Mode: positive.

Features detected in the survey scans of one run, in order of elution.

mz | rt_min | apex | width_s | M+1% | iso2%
102.133 | 17.09 | 4.9e1 | 8 | - | -
607.594 | 17.09 | 4.4e1 | 6 | - | -
645.621 | 17.09 | 3.8e1 | 6 | - | -
419.327 | 17.09 | 3.4e1 | 10 | - | -
672.640 | 17.09 | 3.2e1 | 6 | - | -
617.579 | 17.09 | 3.0e1 | 6 | - | -
413.275 | 17.09 | 3.0e1 | 3 | - | -
518.478 | 17.09 | 2.5e1 | 3 | - | -
747.547 | 17.09 | 2.3e1 | 7 | - | -
647.633 | 17.10 | 3.9e1 | 6 | - | -
656.613 | 17.10 | 2.5e1 | 7 | - | -
541.554 | 17.10 | 1.8e1 | 3 | - | -
742.717 | 17.10 | 1.5e1 | 3 | - | -
758.759 | 17.10 | 1.4e1 | 5 | - | -
259.155 | 17.10 | 1.2e1 | 5 | - | -
111.023 | 17.10 | 1.2e1 | 8 | - | -
532.385 | 17.10 | 9.7e0 | 6 | - | -
146.987 | 17.11 | 5.2e1 | 36 | - | -
567.571 | 17.11 | 3.5e1 | 6 | - | -
628.592 | 17.11 | 2.6e1 | 8 | - | -
547.508 | 17.11 | 2.2e1 | 6 | - | -
556.587 | 17.11 | 2.1e1 | 6 | - | -
265.970 | 17.11 | 1.9e1 | 6 | - | -
571.624 | 17.11 | 1.2e1 | 5 | - | -
538.543 | 17.12 | 4.5e1 | 11 | - | -
526.538 | 17.12 | 3.8e1 | 6 | - | -
574.541 | 17.12 | 3.6e1 | 5 | - | -
525.520 | 17.12 | 2.2e1 | 8 | - | -
752.735 | 17.12 | 1.6e1 | 5 | - | -
650.661 | 17.12 | 5.5e1 | 7 | - | -
590.567 | 17.12 | 5.4e1 | 7 | - | -
593.577 | 17.12 | 4.3e1 | 4 | - | -
591.570 | 17.12 | 4.1e1 | 8 | - | -
565.559 | 17.12 | 4.1e1 | 9 | - | -
579.573 | 17.12 | 4.1e1 | 9 | - | -
512.524 | 17.12 | 3.1e1 | 7 | - | -
575.555 | 17.12 | 2.7e1 | 9 | - | -
766.557 | 17.12 | 1.7e1 | 3 | - | -
686.647 | 17.13 | 3.4e1 | 10 | - | -
551.543 | 17.13 | 3.1e1 | 7 | - | -
686.221 | 17.13 | 2.4e1 | 6 | - | -
506.485 | 17.13 | 2.2e1 | 7 | - | -
158.972 | 17.13 | 2.2e1 | 4 | - | -
571.483 | 17.13 | 1.9e1 | 9 | - | -
529.442 | 17.13 | 1.2e1 | 7 | - | -
662.656 | 17.14 | 5.1e1 | 4 | - | -
568.577 | 17.14 | 4.8e1 | 3 | - | -
619.614 | 17.14 | 4.7e1 | 4 | - | -
684.216 | 17.14 | 3.5e1 | 6 | - | -
677.680 | 17.14 | 2.9e1 | 3 | - | -
535.493 | 17.14 | 2.6e1 | 6 | - | -
545.496 | 17.14 | 2.2e1 | 3 | - | -
509.491 | 17.14 | 2.0e1 | 10 | - | -
598.516 | 17.14 | 1.2e1 | 5 | - | -
581.584 | 17.15 | 4.0e1 | 8 | - | -
534.514 | 17.15 | 3.1e1 | 8 | - | -
553.568 | 17.15 | 3.0e1 | 4 | - | -
507.494 | 17.15 | 1.7e1 | 2 | - | -
637.653 | 17.16 | 4.2e1 | 12 | - | -
617.590 | 17.16 | 3.5e1 | 2 | - | -
654.607 | 17.16 | 2.6e1 | 3 | - | -
750.761 | 17.16 | 1.9e1 | 4 | - | -
528.557 | 17.16 | 1.8e1 | 5 | - | -
689.169 | 17.16 | 1.1e1 | 3 | - | -
660.644 | 17.17 | 5.3e1 | 13 | - | -
595.596 | 17.17 | 4.9e1 | 4 | - | -
624.646 | 17.17 | 4.8e1 | 5 | - | -
663.672 | 17.17 | 3.5e1 | 4 | - | -
561.517 | 17.17 | 3.3e1 | 6 | - | -
441.301 | 17.17 | 2.8e1 | 3 | - | -
696.665 | 17.17 | 2.5e1 | 5 | - | -
699.247 | 17.17 | 1.4e1 | 6 | - | -
456.460 | 17.17 | 1.2e1 | 4 | - | -
590.574 | 17.17 | 5.6e1 | 2 | - | -
688.669 | 17.17 | 5.2e1 | 6 | - | -
588.557 | 17.17 | 4.2e1 | 6 | - | -
182.198 | 17.17 | 4.1e1 | 16 | - | -
682.672 | 17.17 | 3.8e1 | 4 | - | -
512.519 | 17.17 | 3.5e1 | 7 | - | -
642.600 | 17.17 | 3.4e1 | 3 | - | -
508.498 | 17.17 | 3.3e1 | 6 | - | -
521.493 | 17.17 | 2.6e1 | 6 | - | -
611.643 | 17.17 | 2.4e1 | 5 | - | -
103.961 | 17.17 | 2.3e1 | 9 | - | -
365.888 | 17.17 | 8.9e0 | 5 | - | -
635.624 | 17.18 | 5.5e1 | 9 | - | -
576.546 | 17.18 | 5.1e1 | 5 | - | -
540.556 | 17.18 | 4.2e1 | 10 | - | -
649.648 | 17.18 | 4.2e1 | 6 | - | -
702.694 | 17.18 | 3.4e1 | 7 | - | -
603.559 | 17.18 | 3.1e1 | 4 | - | -
718.717 | 17.18 | 3.1e1 | 3 | - | -
226.965 | 17.18 | 2.5e1 | 6 | - | -
493.469 | 17.18 | 1.9e1 | 4 | - | -
633.613 | 17.19 | 4.5e1 | 3 | - | -
536.527 | 17.19 | 4.3e1 | 8 | - | -
567.572 | 17.19 | 4.0e1 | 3 | - | -
678.687 | 17.19 | 3.9e1 | 4 | - | -
655.601 | 17.19 | 2.7e1 | 5 | - | -
265.975 | 17.19 | 2.7e1 | 5 | - | -
667.702 | 17.19 | 1.6e1 | 6 | - | -
136.027 | 17.19 | 1.3e1 | 4 | - | -
605.578 | 17.20 | 4.5e1 | 6 | - | -
577.552 | 17.20 | 4.3e1 | 9 | - | -
597.627 | 17.20 | 3.2e1 | 7 | - | -
537.530 | 17.20 | 3.0e1 | 3 | - | -
355.288 | 17.20 | 2.7e1 | 4 | - | -
331.225 | 17.20 | 1.4e1 | 5 | - | -
638.652 | 17.21 | 5.6e1 | 9 | - | -
602.565 | 17.21 | 5.1e1 | 9 | - | -
661.641 | 17.21 | 3.1e1 | 4 | - | -
716.704 | 17.21 | 2.9e1 | 4 | - | -
629.595 | 17.21 | 2.6e1 | 2 | - | -
699.655 | 17.21 | 2.4e1 | 4 | - | -
697.650 | 17.21 | 1.9e1 | 4 | - | -
468.451 | 17.21 | 1.4e1 | 5 | - | -
582.605 | 17.22 | 5.8e1 | 10 | - | -
644.614 | 17.22 | 5.5e1 | 17 | - | -
273.176 | 17.22 | 5.3e1 | 10 | - | -
607.605 | 17.22 | 5.2e1 | 8 | - | -
656.607 | 17.22 | 3.3e1 | 4 | - | -
684.660 | 17.22 | 2.8e1 | 4 | - | -
670.634 | 17.22 | 2.7e1 | 12 | - | -
541.557 | 17.22 | 2.3e1 | 5 | - | -
616.584 | 17.23 | 4.9e1 | 18 | - | -
508.492 | 17.23 | 2.9e1 | 4 | - | -
625.663 | 17.23 | 2.4e1 | 5 | - | -
556.474 | 17.23 | 1.3e1 | 9 | - | -
630.608 | 17.23 | 4.7e1 | 6 | - | -
510.507 | 17.23 | 3.9e1 | 11 | - | -
588.550 | 17.23 | 3.9e1 | 5 | - | -
487.378 | 17.23 | 3.5e1 | 11 | - | -
728.699 | 17.23 | 2.1e1 | 5 | - | -
596.615 | 17.24 | 5.9e1 | 16 | - | -
662.663 | 17.24 | 5.7e1 | 15 | - | -
623.636 | 17.24 | 4.5e1 | 4 | - | -
494.468 | 17.24 | 1.9e1 | 7 | - | -
576.555 | 17.25 | 5.8e1 | 13 | - | -
658.633 | 17.25 | 4.5e1 | 13 | - | -
579.575 | 17.25 | 4.2e1 | 6 | - | -
572.528 | 17.25 | 3.4e1 | 9 | - | -
533.489 | 17.25 | 2.3e1 | 5 | - | -
124.095 | 17.25 | 1.4e1 | 10 | - | -
505.471 | 17.25 | 1.2e1 | 3 | - | -
595.602 | 17.26 | 5.4e1 | 7 | - | -
633.612 | 17.26 | 5.0e1 | 9 | - | -
603.571 | 17.26 | 4.8e1 | 9 | - | -
704.689 | 17.26 | 4.2e1 | 4 | - | -
548.521 | 17.26 | 4.0e1 | 8 | - | -
696.681 | 17.26 | 3.7e1 | 3 | - | -
651.670 | 17.26 | 3.4e1 | 7 | - | -
124.089 | 17.26 | 1.2e1 | 9 | - | -
355.295 | 17.27 | 2.5e1 | 6 | - | -
492.463 | 17.27 | 1.2e1 | 3 | - | -
565.553 | 17.28 | 4.4e1 | 7 | - | -
443.345 | 17.28 | 3.4e1 | 8 | - | -
523.506 | 17.28 | 2.9e1 | 4 | - | -
538.538 | 17.28 | 5.2e1 | 12 | - | -
568.585 | 17.28 | 5.1e1 | 12 | - | -
690.678 | 17.28 | 4.4e1 | 9 | - | -
666.687 | 17.28 | 4.2e1 | 6 | - | -
551.536 | 17.28 | 3.3e1 | 6 | - | -
701.666 | 17.28 | 2.3e1 | 4 | - | -
514.550 | 17.28 | 1.6e1 | 4 | - | -
559.522 | 17.28 | 1.6e1 | 4 | - | -
625.571 | 17.28 | 1.4e1 | 5 | - | -
784.757 | 17.28 | 1.2e1 | 3 | - | -
650.657 | 17.29 | 5.6e1 | 5 | - | -
522.503 | 17.29 | 3.4e1 | 7 | - | -
682.647 | 17.29 | 3.1e1 | 3 | - | -
265.971 | 17.29 | 2.8e1 | 6 | - | -
726.669 | 17.29 | 2.5e1 | 4 | - | -
730.716 | 17.29 | 2.4e1 | 4 | - | -
129.991 | 17.29 | 2.2e1 | 7 | - | -
215.135 | 17.29 | 2.1e1 | 7 | - | -
630.595 | 17.30 | 4.9e1 | 6 | - | -
146.989 | 17.30 | 4.2e1 | 4 | - | -
355.287 | 17.30 | 3.4e1 | 5 | - | -
642.591 | 17.30 | 3.2e1 | 6 | - | -
102.093 | 17.30 | 2.2e1 | 3 | - | -
590.577 | 17.31 | 5.7e1 | 4 | - | -
688.672 | 17.31 | 4.5e1 | 3 | - | -
593.591 | 17.31 | 4.1e1 | 6 | - | -
656.617 | 17.31 | 3.4e1 | 4 | - | -
413.275 | 17.31 | 3.3e1 | 5 | - | -
572.513 | 17.31 | 3.0e1 | 16 | - | -
769.713 | 17.31 | 1.4e1 | 4 | - | -
430.924 | 17.31 | 1.0e1 | 6 | - | -
660.642 | 17.32 | 5.5e1 | 5 | - | -
736.720 | 17.32 | 2.4e1 | 3 | - | -
674.663 | 17.33 | 4.8e1 | 8 | - | -
273.176 | 17.33 | 4.6e1 | 4 | - | -
539.535 | 17.33 | 3.8e1 | 14 | - | -
560.528 | 17.33 | 3.6e1 | 7 | - | -
510.515 | 17.33 | 3.5e1 | 3 | - | -
586.543 | 17.33 | 3.3e1 | 13 | - | -
512.529 | 17.33 | 3.2e1 | 11 | - | -
553.552 | 17.33 | 3.1e1 | 4 | - | -
555.578 | 17.33 | 2.3e1 | 4 | - | -
521.486 | 17.33 | 2.2e1 | 7 | - | -
